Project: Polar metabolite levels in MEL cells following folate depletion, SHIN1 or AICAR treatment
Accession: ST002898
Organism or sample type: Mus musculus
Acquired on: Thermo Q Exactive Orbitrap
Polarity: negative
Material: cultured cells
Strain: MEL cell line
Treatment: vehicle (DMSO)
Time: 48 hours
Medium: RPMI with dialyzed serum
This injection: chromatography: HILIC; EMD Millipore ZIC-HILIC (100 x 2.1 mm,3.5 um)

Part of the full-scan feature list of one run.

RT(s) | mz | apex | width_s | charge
465 | 101.005 | 2.0e5 | 18 | -
465 | 130.019 | 1.6e5 | 9 | -
465 | 228.012 | 1.4e5 | 9 | -
467 | 76.970 | 4.1e5 | 55 | -
467 | 187.072 | 2.7e5 | 23 | -
467 | 144.999 | 1.6e5 | 16 | -
467 | 157.123 | 1.5e5 | 25 | -
467 | 146.975 | 1.1e5 | 9 | -
467 | 154.014 | 9.8e4 | 18 | -
469 | 297.009 | 4.7e5 | 23 | -
469 | 216.051 | 4.1e5 | 32 | -
469 | 291.035 | 3.5e5 | 18 | -
469 | 193.046 | 2.5e5 | 11 | -
469 | 207.996 | 1.9e5 | 9 | -
469 | 375.074 | 1.3e5 | 9 | -
469 | 354.013 | 1.3e5 | 9 | -
469 | 393.078 | 1.3e5 | 16 | -
469 | 251.040 | 1.2e5 | 9 | -
469 | 304.981 | 1.1e5 | 11 | -
472 | 319.046 | 8.3e5 | 18 | -
472 | 240.014 | 4.7e5 | 16 | -
472 | 328.078 | 2.8e5 | 21 | -
472 | 290.032 | 1.9e5 | 18 | -
472 | 281.248 | 1.7e5 | 25 | -
472 | 141.019 | 1.5e5 | 16 | -
472 | 354.093 | 1.2e5 | 9 | -
472 | 296.012 | 1.1e5 | 9 | -
472 | 265.022 | 1.1e5 | 9 | -
472 | 186.040 | 9.5e4 | 11 | -
472 | 122.085 | 7.9e4 | 16 | -
472 | 188.028 | 7.9e4 | 11 | -
472 | 91.022 | 7.8e4 | 9 | -
472 | 98.001 | 7.6e4 | 11 | -
472 | 196.025 | 7.2e4 | 9 | -
472 | 134.046 | 7.2e4 | 9 | -
474 | 100.985 | 5.2e5 | 57 | -
474 | 85.029 | 4.8e5 | 30 | -
474 | 294.082 | 4.0e5 | 16 | -
474 | 388.052 | 3.7e5 | 14 | -
474 | 127.040 | 3.5e5 | 14 | -
474 | 275.021 | 3.2e5 | 18 | -
474 | 346.046 | 3.2e5 | 11 | -
474 | 255.062 | 3.1e5 | 14 | -
474 | 247.026 | 2.9e5 | 16 | -
474 | 467.067 | 1.8e5 | 9 | -
474 | 113.024 | 1.6e5 | 23 | -
474 | 145.050 | 1.6e5 | 14 | -
474 | 440.068 | 1.5e5 | 9 | -
474 | 286.970 | 1.5e5 | 9 | -
474 | 316.047 | 1.4e5 | 11 | -
474 | 322.058 | 1.2e5 | 14 | -
474 | 421.054 | 1.1e5 | 9 | -
474 | 120.070 | 9.0e4 | 9 | -
474 | 383.046 | 8.4e4 | 9 | -
474 | 127.014 | 7.8e4 | 9 | -
476 | 245.030 | 6.4e5 | 14 | -
476 | 221.030 | 4.4e5 | 23 | -
476 | 144.006 | 4.4e5 | 21 | -
476 | 304.048 | 4.3e5 | 18 | 1
476 | 425.057 | 3.7e5 | 11 | -
476 | 142.014 | 3.7e5 | 25 | -
476 | 263.021 | 3.2e5 | 23 | -
476 | 259.026 | 3.1e5 | 11 | -
476 | 318.027 | 2.9e5 | 11 | -
476 | 215.019 | 2.4e5 | 16 | -
476 | 403.061 | 2.1e5 | 14 | -
476 | 323.062 | 2.0e5 | 18 | -
476 | 96.977 | 1.8e5 | 32 | -
476 | 189.040 | 1.8e5 | 16 | -
476 | 88.023 | 1.8e5 | 11 | -
476 | 198.040 | 1.8e5 | 18 | -
476 | 337.003 | 1.7e5 | 11 | -
476 | 278.063 | 1.5e5 | 11 | -
476 | 103.999 | 1.5e5 | 21 | -
476 | 229.035 | 1.4e5 | 16 | -
476 | 118.014 | 1.4e5 | 21 | -
476 | 276.072 | 1.4e5 | 21 | -
476 | 293.068 | 1.3e5 | 11 | -
476 | 363.056 | 1.3e5 | 11 | -
476 | 395.046 | 1.2e5 | 9 | -
476 | 274.056 | 1.2e5 | 16 | -
476 | 157.014 | 1.0e5 | 11 | -
476 | 199.025 | 9.8e4 | 9 | -
476 | 201.004 | 9.8e4 | 14 | -
476 | 349.068 | 9.4e4 | 9 | -
476 | 159.066 | 9.4e4 | 11 | -
476 | 142.051 | 9.0e4 | 14 | -
476 | 139.999 | 8.9e4 | 14 | -
476 | 271.057 | 8.2e4 | 16 | -
476 | 200.104 | 7.7e4 | 9 | -
476 | 302.051 | 7.7e4 | 11 | -
476 | 112.987 | 7.2e4 | 14 | -
478 | 272.088 | 5.7e5 | 14 | -
478 | 375.037 | 4.0e5 | 18 | -
478 | 209.030 | 3.9e5 | 25 | -
478 | 259.009 | 3.7e5 | 23 | -
478 | 333.046 | 3.6e5 | 27 | -
478 | 151.996 | 3.2e5 | 21 | -
478 | 377.072 | 2.3e5 | 14 | -
478 | 332.062 | 2.2e5 | 23 | -
478 | 377.053 | 2.2e5 | 11 | -
478 | 234.061 | 2.1e5 | 21 | -
478 | 172.957 | 2.0e5 | 18 | -
478 | 277.056 | 1.8e5 | 30 | -
478 | 283.057 | 1.5e5 | 14 | -
478 | 135.971 | 1.4e5 | 18 | -
478 | 317.051 | 1.2e5 | 11 | -
478 | 390.048 | 1.1e5 | 11 | -
478 | 183.041 | 1.1e5 | 9 | -
478 | 374.041 | 9.9e4 | 14 | -
478 | 100.004 | 9.5e4 | 18 | -
478 | 307.030 | 9.1e4 | 14 | -
478 | 273.025 | 8.1e4 | 9 | -
478 | 256.046 | 8.1e4 | 16 | -
481 | 264.054 | 4.6e5 | 14 | -
481 | 301.020 | 3.0e5 | 16 | -
481 | 84.009 | 1.7e5 | 48 | -
481 | 349.057 | 1.7e5 | 18 | -
481 | 98.025 | 1.5e5 | 21 | -
481 | 134.047 | 1.2e5 | 23 | -
481 | 110.024 | 1.2e5 | 23 | -
481 | 220.064 | 1.2e5 | 9 | -
481 | 116.959 | 1.1e5 | 18 | -
481 | 164.056 | 1.1e5 | 16 | -
481 | 319.030 | 9.4e4 | 9 | -
481 | 382.062 | 9.4e4 | 11 | -
481 | 205.046 | 9.2e4 | 11 | -
481 | 301.067 | 8.9e4 | 14 | -
481 | 139.015 | 8.0e4 | 11 | -
481 | 148.033 | 8.0e4 | 11 | -
481 | 74.025 | 7.9e4 | 14 | -
481 | 260.017 | 7.4e4 | 11 | -
483 | 228.998 | 9.8e5 | 21 | -
483 | 293.032 | 8.5e5 | 21 | -
483 | 350.054 | 5.2e5 | 18 | 1
483 | 172.001 | 4.3e5 | 18 | -
483 | 111.008 | 3.0e5 | 27 | -
483 | 386.034 | 2.8e5 | 11 | -
483 | 130.087 | 2.3e5 | 25 | -
483 | 372.970 | 2.3e5 | 14 | -
483 | 287.004 | 2.3e5 | 18 | -
483 | 323.079 | 1.8e5 | 11 | -
483 | 308.079 | 1.7e5 | 11 | -
483 | 333.062 | 1.5e5 | 14 | -
483 | 100.040 | 1.3e5 | 21 | -
483 | 388.032 | 1.3e5 | 9 | -
483 | 124.040 | 1.1e5 | 18 | -
483 | 270.025 | 9.2e4 | 9 | -
485 | 286.025 | 1.0e6 | 14 | -
485 | 334.058 | 7.9e5 | 14 | 1
485 | 361.022 | 4.8e5 | 11 | -
485 | 373.022 | 4.4e5 | 11 | -
485 | 386.017 | 4.0e5 | 11 | -
485 | 289.037 | 3.9e5 | 14 | -
485 | 322.046 | 3.2e5 | 18 | -
485 | 331.011 | 2.7e5 | 9 | -
485 | 352.069 | 2.1e5 | 11 | -
485 | 372.038 | 2.0e5 | 7 | -
485 | 381.031 | 1.8e5 | 11 | -
485 | 361.058 | 1.7e5 | 11 | -
485 | 335.025 | 1.6e5 | 11 | -
485 | 316.980 | 1.4e5 | 14 | -
485 | 141.030 | 1.3e5 | 9 | -
485 | 146.046 | 1.3e5 | 27 | -
485 | 289.056 | 1.1e5 | 18 | -
485 | 198.955 | 8.5e4 | 16 | -
485 | 210.040 | 7.4e4 | 11 | -
488 | 189.004 | 1.0e6 | 16 | -
488 | 164.980 | 9.0e5 | 16 | -
488 | 808.121 | 8.3e5 | 14 | 1
488 | 218.030 | 8.0e5 | 16 | -
488 | 172.999 | 7.8e5 | 11 | -
488 | 130.998 | 6.8e5 | 23 | -
488 | 348.038 | 6.2e5 | 14 | 1
488 | 160.025 | 5.3e5 | 18 | -
488 | 353.053 | 5.2e5 | 14 | -
488 | 281.050 | 4.2e5 | 14 | -
488 | 285.072 | 4.1e5 | 11 | -
488 | 346.058 | 4.0e5 | 14 | -
488 | 250.986 | 3.9e5 | 14 | -
488 | 207.014 | 3.4e5 | 14 | -
488 | 118.998 | 3.3e5 | 14 | -
488 | 388.981 | 3.3e5 | 11 | -
488 | 345.010 | 3.3e5 | 9 | -
488 | 428.979 | 3.3e5 | 11 | -
488 | 362.053 | 3.2e5 | 9 | -
488 | 95.980 | 3.2e5 | 55 | -
488 | 263.040 | 3.1e5 | 16 | -
488 | 174.988 | 3.0e5 | 14 | -
488 | 102.019 | 2.4e5 | 32 | -
488 | 354.015 | 2.4e5 | 9 | -
488 | 360.057 | 2.3e5 | 11 | -
488 | 132.030 | 2.3e5 | 16 | -
488 | 170.009 | 2.1e5 | 21 | -
488 | 115.999 | 2.1e5 | 14 | -
488 | 256.991 | 2.0e5 | 14 | -
488 | 179.056 | 1.9e5 | 53 | -
488 | 231.014 | 1.9e5 | 18 | -
488 | 294.993 | 1.9e5 | 16 | -
488 | 116.007 | 1.5e5 | 21 | -
